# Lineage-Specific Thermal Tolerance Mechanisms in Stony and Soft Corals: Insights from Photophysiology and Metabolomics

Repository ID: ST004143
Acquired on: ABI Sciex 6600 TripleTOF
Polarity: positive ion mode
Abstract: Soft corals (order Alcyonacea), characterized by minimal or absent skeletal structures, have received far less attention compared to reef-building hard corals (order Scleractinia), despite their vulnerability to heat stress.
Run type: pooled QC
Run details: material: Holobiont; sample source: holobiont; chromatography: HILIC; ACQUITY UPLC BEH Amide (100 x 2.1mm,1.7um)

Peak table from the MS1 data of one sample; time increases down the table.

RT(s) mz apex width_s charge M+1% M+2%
181 716.063 1.3e6 5 - - -
181 510.208 1.3e6 7 - - -
181 779.300 1.2e6 7 - - -
181 154.980 1.2e6 19 - - -
181 649.272 9.9e5 7 - - -
181 253.195 9.7e5 5 - - -
181 517.194 9.6e5 6 - - -
182 578.369 1.1e7 5 1 44 -
182 503.344 5.1e6 9 1 36 -
182 604.373 4.7e6 3 1 45 -
182 561.366 4.1e6 4 - - -
182 140.595 3.1e6 3 - - -
182 637.369 2.5e6 3 - - -
182 366.264 1.9e6 3 - - -
182 140.591 1.3e6 3 - - -
182 554.058 1.2e6 20 - - -
182 426.321 1.1e6 5 - - -
182 874.072 1.1e6 16 - - -
182 184.073 1.1e6 7 - - -
182 193.061 1.1e6 3 - - -
182 140.718 9.9e5 3 - - -
183 178.134 1.2e7 3 - - -
183 239.187 9.5e6 2 - - -
183 538.374 6.5e6 4 1 44 -
183 370.161 3.5e6 5 - - -
183 188.128 3.4e6 3 - - -
183 267.098 2.5e6 5 - - -
183 544.341 2.5e6 5 - - -
183 277.082 1.3e6 5 - - -
183 182.045 1.3e6 5 - - -
183 157.134 1.2e6 14 - - -
183 365.134 1.1e6 5 - - -
183 304.139 1.1e6 5 - - -
183 251.179 1.1e6 13 - - -
183 184.087 1.0e6 79 - - -
183 466.352 8.8e6 4 1 30 -
183 494.361 7.9e6 3 1 28 -
183 446.347 3.9e6 3 1 27 -
183 715.064 2.5e6 19 - - -
183 711.070 2.2e6 24 - - -
183 102.128 2.1e6 7 - - -
183 550.373 2.0e6 4 - - -
183 226.071 1.7e6 5 - - -
183 552.061 1.3e6 19 - - -
184 464.337 7.3e6 4 1 33 -
184 516.390 5.2e6 4 1 29 -
184 98.984 1.6e6 3 - - -
185 480.345 5.9e6 3 1 29 -
185 342.264 4.8e6 3 - - -
185 335.183 3.6e6 3 - - -
185 315.119 9.1e6 3 1 16 -
185 514.374 7.0e6 3 1 35 -
185 283.092 2.6e6 3 - - -
185 504.390 2.3e6 3 - - -
185 317.135 1.3e6 6 - - -
185 462.321 1.2e6 4 - - -
185 279.243 1.0e6 9 - - -
185 251.066 1.0e6 13 - - -
186 493.237 3.6e6 3 1 26 -
186 294.316 1.9e6 3 - - -
186 553.259 1.4e6 4 - - -
186 299.201 4.9e6 8 1 25 -
186 488.312 1.8e6 4 - - -
186 316.199 1.3e6 2 - - -
186 681.290 1.2e6 15 - - -
186 524.276 1.1e6 4 - - -
186 323.124 1.1e6 20 - - -
186 309.108 9.6e5 8 - - -
187 510.343 6.3e6 3 1 32 -
187 340.248 5.9e6 3 - - -
187 512.359 5.5e6 3 1 33 -
187 144.982 4.2e6 32 - - -
187 231.098 2.6e6 7 - - -
187 324.083 2.3e6 3 - - -
187 361.274 1.8e6 3 - - -
188 452.314 5.0e6 3 - - -
188 182.031 2.8e6 3 - - -
188 544.340 2.4e6 3 - - -
188 146.980 1.9e6 30 - - -
188 488.358 1.6e6 3 - - -
188 442.353 1.2e6 3 - - -
188 250.907 1.1e6 3 - - -
188 141.006 3.3e6 11 - - -
188 129.066 2.0e6 62 - - -
188 143.004 1.5e6 9 - - -
188 166.072 1.3e6 7 - - -
188 113.046 1.1e6 17 - - -
188 476.358 1.1e6 3 - - -
189 268.104 1.4e7 7 1 9 -
189 576.354 7.3e6 5 1 37 -
189 538.423 2.8e6 3 - - -
189 275.074 2.3e6 3 - - -
189 156.150 2.0e6 16 - - -
189 127.073 1.6e6 47 - - -
189 176.058 1.6e6 25 - - -
189 450.200 1.2e6 3 - - -
190 610.432 3.4e6 4 1 39 -
190 361.161 2.1e6 15 - - -
190 444.369 1.8e6 6 - - -
190 467.226 1.7e6 5 - - -
190 430.353 1.5e6 5 - - -
190 440.337 1.2e6 3 - - -
190 438.321 1.1e6 5 - - -
190 365.302 9.8e5 3 - - -
190 321.167 1.1e7 3 - - -
190 524.408 6.8e6 3 1 34 -
190 462.342 3.8e6 3 1 31 -
190 453.210 2.5e6 3 - - -
190 245.113 1.2e6 13 - - -
191 363.140 9.4e6 6 1 14 -
191 301.042 2.8e6 4 - - -
191 480.332 2.2e6 3 - - -
191 182.140 2.1e6 3 - - -
191 418.182 1.9e6 4 - - -
191 538.374 1.8e6 3 - - -
191 432.198 1.2e6 15 - - -
191 409.122 1.1e6 6 - - -
191 186.103 1.0e6 50 - - -
192 532.374 7.2e6 3 1 31 -
192 126.078 7.0e6 48 - - -
192 290.123 4.0e6 4 - - -
192 518.493 3.9e6 4 1 41 -
192 643.518 3.6e6 4 1 43 -
192 592.383 3.5e6 3 1 43 -
192 496.341 3.0e6 3 - - -
192 277.139 2.6e6 3 - - -
192 216.123 2.3e6 5 - - -
192 200.093 1.8e6 60 - - -
192 123.040 1.8e6 5 - - -
192 215.104 1.6e6 34 - - -
192 299.160 1.4e6 5 - - -
192 189.113 1.4e6 76 - - -
192 159.067 1.4e6 58 - - -
192 178.109 1.4e6 59 - - -
192 600.411 1.3e6 3 - - -
192 535.240 1.3e6 5 - - -
192 202.046 1.3e6 3 - - -
192 201.113 1.1e6 53 - - -
192 610.359 1.1e6 5 - - -
192 239.104 9.8e5 62 - - -
192 317.019 9.8e5 3 - - -
192 608.361 9.8e5 3 - - -
192 314.233 1.3e7 3 1 18 -
192 522.392 1.1e7 3 1 31 -
192 428.337 7.2e6 3 1 25 -
192 198.124 2.7e6 5 - - -
192 185.082 1.7e6 46 - - -
192 305.134 1.2e6 11 - - -
192 212.093 1.2e6 32 - - -
192 177.088 1.1e6 58 - - -
193 416.337 6.0e6 5 1 27 -
193 126.066 2.5e6 15 - - -
193 101.107 1.3e6 16 - - -
193 81.045 1.1e6 49 - - -
193 417.173 1.1e6 6 - - -
193 225.088 9.6e5 27 - - -
194 502.293 4.3e6 3 1 28 -
194 582.401 3.0e6 6 1 35 -
194 628.443 2.4e6 4 1 46 -
194 303.119 2.2e6 8 - - -
194 180.102 2.2e6 4 - - -
194 174.124 1.9e6 5 - - -
194 508.377 1.7e6 5 - - -
194 518.359 1.5e6 3 - - -
194 214.109 1.3e6 49 - - -
194 415.157 1.3e6 3 - - -
194 203.103 1.2e6 42 - - -
194 165.088 1.2e6 90 - - -
194 272.124 1.1e6 18 - - -
194 254.161 5.0e6 7 - - -
194 412.306 2.4e6 6 1 29 -
194 396.275 9.7e5 6 - - -
195 209.151 8.8e6 3 - - -
195 450.334 7.3e6 3 1 20 -
195 330.166 4.4e6 5 - - -
195 414.322 3.7e6 4 1 26 -
195 432.324 2.5e6 3 - - -
195 194.118 2.0e6 5 - - -
195 242.161 1.6e6 3 - - -
196 100.112 7.9e6 9 1 6 -
196 319.114 2.7e6 5 - - -
196 480.309 2.7e6 3 - - -
196 266.211 1.4e6 5 - - -
196 124.024 1.3e7 13 - - -
196 351.301 1.3e7 5 1 23 -
196 312.217 8.2e6 3 1 18 -
196 538.262 2.1e6 3 - - -
196 300.192 1.9e6 3 - - -
196 138.066 1.5e6 91 - - -
196 210.079 1.4e6 5 - - -
197 406.154 2.7e6 4 1 23 -
197 410.290 2.3e6 5 1 27 -
197 561.861 1.6e6 3 - - -
198 468.345 1.1e7 3 1 25 -
198 277.139 9.8e6 3 1 11 -
198 112.051 8.5e6 4 - - -
198 201.088 1.9e6 29 - - -
199 132.102 1.2e7 4 - - -
199 219.098 1.1e7 21 1 10 -
199 427.390 4.7e6 3 1 27 -
199 400.306 2.2e6 5 1 25 -
199 402.322 2.1e6 4 - - -
199 454.330 1.7e6 3 - - -
199 600.411 1.6e6 4 1 39 -
199 256.166 1.2e6 3 - - -
200 394.343 1.4e7 6 1 26 -
200 174.124 1.3e7 3 - - -
200 349.285 1.6e6 6 1 25 -
200 150.103 1.2e6 81 - - -
200 178.134 1.2e7 3 1 11 -
200 112.087 4.7e6 4 - - -
200 214.166 4.5e6 3 - - -
200 74.097 3.0e6 23 - - -
200 534.488 1.5e6 4 - - -
200 415.157 1.5e6 4 - - -
200 70.065 1.4e6 3 - - -
200 155.082 1.0e6 5 - - -
201 141.102 4.2e6 6 - - -
201 413.374 2.8e6 3 1 26 -
201 188.128 2.3e6 4 - - -
201 659.513 1.8e6 4 - - -
201 143.129 1.2e6 3 - - -
202 418.182 2.1e6 5 1 19 -
202 508.291 1.4e6 3 - - -
202 299.160 8.0e6 3 1 13 -
202 709.257 2.1e6 7 1 40 -
203 399.358 6.2e6 3 1 27 -
203 347.183 2.8e6 3 - - -
203 266.069 1.6e6 6 - - -
203 202.071 1.0e6 7 - - -
204 386.290 6.2e6 3 1 19 -
204 388.306 5.7e6 3 1 24 -
204 195.135 4.5e6 3 - - -
204 174.149 5.5e6 4 1 10 -
204 398.290 2.4e6 4 1 21 -
204 592.348 1.3e6 4 - - -
205 88.112 3.7e6 3 - - -
205 968.659 1.7e6 4 1 62 -
205 247.129 1.4e6 3 - - -
206 124.024 1.4e7 7 - - -
206 165.113 1.1e6 62 - - -
206 384.275 4.0e6 4 1 23 -
206 695.242 2.4e6 7 1 36 -
206 940.628 1.5e6 3 1 59 -
206 115.123 1.4e6 14 - - -
206 382.259 1.1e6 4 - - -
207 286.201 1.3e7 3 1 17 -
207 124.087 1.2e7 6 1 7 -
207 434.340 3.9e6 3 1 25 -
207 263.124 2.6e6 3 - - -
207 436.215 1.3e6 9 - - -
208 256.166 6.1e6 3 - - -
208 232.039 1.0e6 3 - - -
208 580.225 9.6e5 5 - - -
208 305.318 2.0e6 4 2 52 -
208 440.206 1.3e6 8 - - -
208 160.108 1.1e6 3 - - -
209 286.176 2.8e6 3 - - -
209 233.113 1.3e6 3 - - -
210 182.045 7.7e6 4 1 9 -
210 140.034 7.2e6 5 1 6 -
210 455.189 6.9e6 3 1 23 -
210 254.100 6.0e6 4 - - -
210 154.014 5.1e6 4 - - -
210 185.044 3.5e6 4 - - -
210 168.124 3.4e6 4 - - -
210 250.080 3.3e6 4 - - -
210 222.074 2.9e6 4 - - -
210 266.064 2.7e6 4 - - -
210 244.082 2.6e6 5 - - -
210 358.098 2.5e6 5 - - -
210 412.107 2.5e6 5 1 25 -
210 314.108 2.4e6 5 - - -
210 339.104 2.1e6 5 1 28 -
210 122.024 2.1e6 5 - - -
210 352.098 2.0e6 4 - - -
210 259.081 1.9e6 5 - - -
210 192.105 1.9e6 3 - - -
210 199.060 1.5e6 5 - - -
210 330.116 1.5e6 4 - - -
210 357.114 1.4e6 5 - - -
210 136.003 1.4e6 5 - - -
210 228.098 1.4e6 5 - - -
210 314.064 1.3e6 5 - - -
210 171.029 1.3e6 4 - - -
210 266.054 1.2e6 5 - - -
210 157.050 1.2e6 5 - - -
210 387.107 1.2e6 4 - - -
210 428.084 9.9e5 4 - - -
210 213.076 9.6e5 5 - - -
210 467.225 5.5e6 3 1 26 -
210 392.138 1.2e6 4 - - -
211 372.274 1.0e6 9 - - -
212 152.071 2.9e6 4 - - -
212 584.209 2.8e6 5 1 26 -
212 216.079 1.0e6 4 - - -
212 307.224 4.2e6 5 1 13 -
212 482.347 1.2e6 9 - - -
212 677.372 9.6e5 4 - - -
213 697.341 4.5e6 3 1 36 16
213 351.253 3.2e6 3 - - -
213 666.456 3.1e6 3 2 68 -
213 452.808 2.5e6 7 2 58 -
213 247.092 1.5e6 3 - - -
213 695.325 1.4e6 7 - - -
213 84.045 1.2e6 19 - - -
213 140.093 1.2e6 48 - - -
213 101.107 1.2e6 17 - - -
214 294.229 2.6e6 5 - - -
214 220.013 2.2e6 4 - - -
214 796.622 1.9e6 4 - - -
214 800.604 1.8e6 4 - - -
214 235.990 1.8e6 5 - - -
214 261.039 1.4e6 5 - - -
214 124.039 1.3e7 4 1 8 -
214 404.166 4.6e6 9 1 18 -
214 386.156 9.7e5 5 - - -
215 198.080 3.7e6 7 - - -
215 246.097 2.4e6 5 - - -
216 116.107 4.8e6 4 - - -
216 360.275 1.6e6 3 - - -
216 214.071 1.3e6 5 - - -
216 471.416 1.1e6 3 - - -
216 289.287 9.8e5 3 - - -
216 160.108 1.6e7 3 1 6 -
216 142.098 1.8e6 4 - - -
216 170.048 1.3e6 3 - - -
216 101.060 1.3e6 3 - - -
217 382.281 9.1e6 4 1 18 -
217 457.400 4.1e6 3 1 30 -
217 180.150 2.9e6 5 - - -
217 570.193 2.8e6 7 1 29 -
217 349.237 2.1e6 3 - - -
217 205.082 1.4e6 20 - - -
218 566.382 1.1e7 3 1 28 -
218 594.364 1.7e6 3 1 38 -
218 241.119 1.4e6 19 - - -
218 467.385 1.2e6 3 - - -
218 692.386 1.1e6 3 - - -
218 182.081 1.1e6 27 - - -
218 302.134 1.0e6 16 - - -
218 303.119 1.5e6 12 - - -
219 258.145 4.7e6 8 1 11 -
219 425.374 4.0e6 3 - - -
219 525.375 2.1e6 3 - - -
219 465.366 1.8e6 3 - - -
219 135.015 1.1e6 5 - - -
220 800.604 4.3e6 3 - - -
220 351.287 3.0e6 4 1 17 -
220 441.369 2.5e6 3 - - -
220 552.366 2.2e6 4 - - -
220 199.071 1.6e6 8 - - -
220 453.209 9.5e6 4 1 19 -
221 429.369 1.2e7 3 1 26 -
221 176.128 4.1e6 4 - - -
221 160.097 2.6e6 25 - - -
221 180.102 9.9e5 5 - - -
222 464.358 1.9e6 3 - - -
222 538.351 1.9e6 3 - - -
222 218.118 1.1e6 5 - - -
222 260.186 1.2e7 3 1 15 -
222 215.053 6.3e6 4 - - -
222 160.037 2.4e6 3 - - -
222 96.045 1.2e6 34 - - -
222 196.108 1.1e6 5 - - -
222 209.084 1.0e6 3 - - -
223 508.193 6.2e6 17 - - -
223 437.153 4.9e6 17 - - -
223 397.342 4.3e6 3 - - -
223 337.103 3.5e6 8 1 18 -
223 212.176 3.4e6 11 1 18 -
223 94.065 2.6e6 5 - - -
223 267.098 2.2e6 11 - - -
223 242.150 2.1e6 5 - - -
223 497.344 2.1e6 3 1 39 -
223 432.198 2.0e6 13 1 27 -
223 282.191 2.0e6 9 - - -
223 437.335 1.8e6 3 - - -
223 215.139 1.7e6 4 - - -
223 158.129 1.7e6 12 - - -
223 265.082 1.6e6 9 - - -
223 439.111 1.5e6 14 - - -
223 365.134 1.5e6 13 - - -
223 279.098 1.4e6 14 - - -
223 557.245 1.3e6 12 - - -
223 309.108 1.3e6 9 - - -
223 312.106 1.3e6 14 - - -
223 184.119 1.2e6 3 - - -
223 291.070 1.1e6 15 - - -
223 277.082 1.1e6 9 - - -
223 307.091 1.1e6 16 - - -
224 397.161 1.4e7 12 1 22 -
224 423.137 5.5e6 9 1 19 -
224 455.177 4.0e6 4 1 19 -
224 351.119 3.9e6 9 1 21 -
224 258.097 3.4e6 13 - - -
224 272.113 2.9e6 8 - - -
224 252.134 1.8e6 11 - - -
224 290.123 1.7e6 13 - - -
224 353.134 1.7e6 11 - - -
